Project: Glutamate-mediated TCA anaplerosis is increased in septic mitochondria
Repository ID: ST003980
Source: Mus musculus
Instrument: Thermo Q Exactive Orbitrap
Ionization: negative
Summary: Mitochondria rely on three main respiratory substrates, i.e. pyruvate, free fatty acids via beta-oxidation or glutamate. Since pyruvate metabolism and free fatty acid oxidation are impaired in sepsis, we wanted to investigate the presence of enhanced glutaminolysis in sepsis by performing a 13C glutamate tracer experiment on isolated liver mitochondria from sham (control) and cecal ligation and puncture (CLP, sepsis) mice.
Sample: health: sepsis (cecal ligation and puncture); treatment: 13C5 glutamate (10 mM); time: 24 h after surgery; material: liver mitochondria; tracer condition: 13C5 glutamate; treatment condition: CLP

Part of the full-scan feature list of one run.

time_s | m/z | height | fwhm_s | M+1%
323 | 201.125 | 9.9e6 | 17 | -
323 | 106.070 | 7.0e6 | 4 | -
324 | 133.052 | 1.5e7 | 2 | -
326 | 151.063 | 9.1e7 | 8 | -
326 | 133.052 | 1.7e7 | 4 | -
331 | 133.052 | 1.7e7 | 4 | -
332 | 133.052 | 2.3e7 | 2 | -
333 | 151.063 | 1.2e8 | 6 | -
336 | 106.070 | 7.3e6 | 3 | -
337 | 164.072 | 8.7e6 | 2 | 10
338 | 151.063 | 1.2e8 | 7 | -
342 | 133.052 | 2.3e7 | 12 | -
342 | 106.070 | 7.9e6 | 6 | -
345 | 106.070 | 7.0e6 | 3 | -
349 | 151.063 | 1.1e8 | 4 | -
349 | 106.070 | 8.2e6 | 7 | -
352 | 106.070 | 8.7e6 | 2 | -
353 | 133.052 | 2.4e7 | 10 | -
353 | 106.070 | 8.8e6 | 2 | -
354 | 217.084 | 5.2e6 | 9 | 9
356 | 151.063 | 1.3e8 | 6 | -
356 | 106.070 | 1.0e7 | 4 | -
358 | 133.052 | 3.2e7 | 6 | -
358 | 106.070 | 1.0e7 | 2 | -
360 | 106.070 | 1.8e7 | 4 | -
361 | 150.060 | 7.7e6 | 16 | -
362 | 133.052 | 5.6e7 | 2 | -
363 | 151.063 | 4.4e8 | 3 | -
364 | 106.070 | 5.7e7 | 3 | -
365 | 151.063 | 6.3e8 | 3 | 0
366 | 133.052 | 1.4e8 | 5 | -
366 | 150.060 | 2.4e7 | 4 | 18
366 | 303.134 | 1.7e7 | 7 | 0
367 | 106.070 | 8.8e7 | 3 | -
367 | 151.060 | 5.5e6 | 7 | 4
368 | 133.052 | 1.4e8 | 6 | 0
368 | 106.070 | 7.5e7 | 3 | 0
369 | 151.063 | 7.0e8 | 6 | -
369 | 106.070 | 8.0e7 | 4 | 0
372 | 106.070 | 3.1e7 | 4 | -
373 | 212.076 | 5.6e6 | 97 | 11
375 | 133.052 | 3.5e7 | 8 | -
377 | 151.063 | 1.3e8 | 3 | -
378 | 151.063 | 1.0e8 | 3 | -
380 | 325.116 | 9.4e6 | 19 | -
385 | 173.045 | 6.1e6 | 75 | -
385 | 132.031 | 5.4e6 | 7 | -
387 | 132.031 | 7.2e6 | 6 | -
388 | 233.079 | 5.3e6 | 9 | 9
391 | 151.063 | 3.6e7 | 8 | -
391 | 132.031 | 9.2e6 | 8 | 4
392 | 141.017 | 5.7e6 | 5 | -
394 | 247.094 | 6.2e6 | 9 | 10
394 | 252.111 | 5.8e6 | 9 | 4
401 | 141.017 | 7.3e6 | 5 | -
410 | 151.063 | 2.0e7 | 12 | -
411 | 251.105 | 7.5e6 | 14 | 14
422 | 151.063 | 1.4e7 | 4 | -
424 | 141.017 | 1.1e7 | 16 | -
430 | 247.113 | 6.9e6 | 16 | 12
432 | 151.063 | 1.3e7 | 10 | -
434 | 151.063 | 1.1e7 | 4 | -
435 | 141.017 | 1.2e7 | 12 | -
437 | 151.063 | 9.6e6 | 2 | -
439 | 151.063 | 1.0e7 | 31 | -
468 | 141.017 | 1.6e7 | 8 | -
472 | 151.063 | 7.2e6 | 8 | -
474 | 235.110 | 2.3e7 | 11 | 13
474 | 141.017 | 1.6e7 | 8 | -
478 | 221.094 | 2.1e7 | 10 | 12
480 | 251.105 | 1.0e7 | 9 | 13
481 | 141.017 | 1.5e7 | 2 | -
486 | 134.048 | 1.4e7 | 2 | 5
487 | 326.112 | 5.6e6 | 6 | 13
488 | 141.017 | 1.7e7 | 9 | 5
488 | 151.063 | 5.6e6 | 11 | -
489 | 134.048 | 1.0e7 | 3 | -
491 | 141.017 | 1.7e7 | 3 | -
494 | 231.099 | 3.3e7 | 8 | 10
498 | 265.120 | 1.9e7 | 7 | 15
499 | 141.017 | 1.7e7 | 11 | -
499 | 324.095 | 8.2e6 | 6 | 11
507 | 245.115 | 4.4e7 | 7 | 11
507 | 250.132 | 1.1e7 | 7 | 5
508 | 235.110 | 1.2e7 | 8 | 13
509 | 103.040 | 5.9e6 | 12 | -
510 | 245.044 | 3.5e7 | 5 | 6
511 | 278.116 | 5.1e6 | 7 | 12
515 | 141.017 | 1.6e7 | 10 | -
516 | 96.970 | 9.6e6 | 2 | -
517 | 96.970 | 2.3e7 | 2 | -
517 | 103.040 | 6.5e6 | 8 | 5
518 | 78.959 | 1.7e7 | 7 | -
519 | 96.970 | 3.0e7 | 3 | 0
519 | 306.084 | 1.1e7 | 5 | 12
521 | 103.040 | 5.6e6 | 2 | -
525 | 432.049 | 9.5e6 | 4 | 15
525 | 103.040 | 5.3e6 | 4 | -
529 | 338.110 | 1.5e7 | 5 | 13
531 | 133.052 | 1.2e7 | 2 | -
532 | 96.970 | 5.1e6 | 18 | -
533 | 89.025 | 1.2e7 | 6 | 3
533 | 227.141 | 6.0e6 | 19 | 13
534 | 133.052 | 3.7e7 | 3 | -
534 | 139.081 | 7.6e6 | 4 | -
535 | 203.083 | 8.6e6 | 9 | 14
535 | 103.040 | 7.1e6 | 5 | -
536 | 141.017 | 1.5e7 | 9 | -
536 | 290.089 | 1.1e7 | 8 | 11
537 | 133.052 | 6.9e7 | 4 | 0
537 | 103.040 | 8.0e6 | 3 | -
538 | 215.056 | 5.8e6 | 9 | 2
539 | 133.052 | 7.0e7 | 3 | -
542 | 103.040 | 1.0e7 | 6 | -
545 | 264.110 | 1.7e7 | 8 | 11
546 | 103.040 | 9.1e6 | 6 | -
546 | 286.092 | 7.7e6 | 8 | 11
548 | 141.017 | 2.1e7 | 13 | -
552 | 103.040 | 1.2e7 | 7 | -
553 | 141.017 | 2.4e7 | 6 | -
557 | 141.017 | 2.3e7 | 4 | -
559 | 141.017 | 2.3e7 | 3 | -
559 | 103.040 | 1.0e7 | 5 | -
563 | 103.040 | 1.0e7 | 3 | -
565 | 103.040 | 1.0e7 | 3 | -
571 | 78.959 | 1.1e7 | 5 | -
571 | 110.986 | 1.1e7 | 4 | -
573 | 78.959 | 1.4e7 | 5 | -
573 | 306.078 | 1.4e7 | 9 | 11
575 | 110.986 | 1.5e7 | 4 | 1
576 | 78.959 | 1.4e7 | 3 | -
576 | 103.040 | 1.3e7 | 2 | -
578 | 78.959 | 1.4e7 | 10 | -
579 | 103.040 | 1.0e7 | 3 | -
583 | 78.959 | 8.0e6 | 2 | -
585 | 103.040 | 1.7e7 | 2 | -
585 | 141.017 | 2.1e7 | 3 | -
586 | 103.040 | 1.6e7 | 5 | -
586 | 141.017 | 2.3e7 | 12 | -
590 | 141.017 | 2.6e7 | 4 | -
594 | 141.017 | 2.2e7 | 5 | -
595 | 103.040 | 1.5e7 | 9 | -
599 | 103.040 | 1.5e7 | 5 | -
611 | 141.017 | 2.5e7 | 15 | -
612 | 103.040 | 2.4e7 | 7 | -
620 | 103.040 | 1.8e7 | 2 | -
625 | 141.017 | 2.5e7 | 8 | -
627 | 103.040 | 2.4e7 | 2 | -
630 | 103.040 | 2.9e7 | 6 | -
630 | 141.017 | 2.5e7 | 5 | 4
633 | 103.040 | 2.6e7 | 2 | -
639 | 103.040 | 2.8e7 | 8 | -
639 | 141.017 | 2.2e7 | 3 | -
641 | 103.040 | 3.0e7 | 4 | 0
642 | 245.115 | 1.4e7 | 15 | 11
644 | 185.044 | 7.2e6 | 129 | -
645 | 103.040 | 3.4e7 | 9 | 5
650 | 141.017 | 2.7e7 | 2 | -
656 | 141.017 | 2.6e7 | 13 | -
658 | 293.152 | 8.5e6 | 15 | 16
661 | 103.040 | 2.6e7 | 2 | -
663 | 103.040 | 3.2e7 | 2 | -
666 | 103.040 | 3.0e7 | 5 | -
668 | 103.040 | 2.7e7 | 3 | -
668 | 229.157 | 3.4e7 | 21 | 12
668 | 103.040 | 2.9e7 | 2 | -
670 | 245.115 | 1.7e7 | 14 | 11
671 | 103.040 | 3.4e7 | 5 | -
674 | 103.040 | 3.1e7 | 2 | -
675 | 103.040 | 3.3e7 | 4 | -
676 | 259.131 | 9.6e6 | 14 | 12
677 | 103.040 | 3.4e7 | 2 | -
679 | 103.040 | 3.2e7 | 2 | -
682 | 103.040 | 3.0e7 | 9 | -
682 | 141.017 | 2.2e7 | 6 | -
685 | 141.017 | 2.2e7 | 11 | -
685 | 141.017 | 2.1e7 | 2 | -
692 | 103.040 | 3.1e7 | 3 | -
694 | 103.040 | 2.4e7 | 2 | -
697 | 103.040 | 2.7e7 | 2 | -
697 | 141.017 | 2.0e7 | 5 | -
698 | 87.045 | 6.1e6 | 6 | -
699 | 214.182 | 6.2e6 | 77 | -
700 | 103.040 | 2.8e7 | 5 | -
702 | 264.148 | 5.7e6 | 13 | 6
702 | 259.131 | 1.7e7 | 13 | 12
702 | 87.045 | 6.1e6 | 2 | -
705 | 103.040 | 2.6e7 | 4 | -
705 | 141.017 | 2.1e7 | 11 | -
705 | 87.045 | 7.1e6 | 4 | -
708 | 103.040 | 2.7e7 | 11 | -
708 | 87.045 | 9.1e6 | 9 | -
714 | 141.017 | 2.2e7 | 10 | -
716 | 103.040 | 2.1e7 | 3 | -
719 | 141.017 | 1.9e7 | 2 | -
720 | 87.045 | 1.1e7 | 10 | -
724 | 103.040 | 1.9e7 | 5 | -
727 | 141.017 | 2.1e7 | 14 | -
727 | 103.040 | 1.5e7 | 4 | -
727 | 87.045 | 1.3e7 | 5 | -
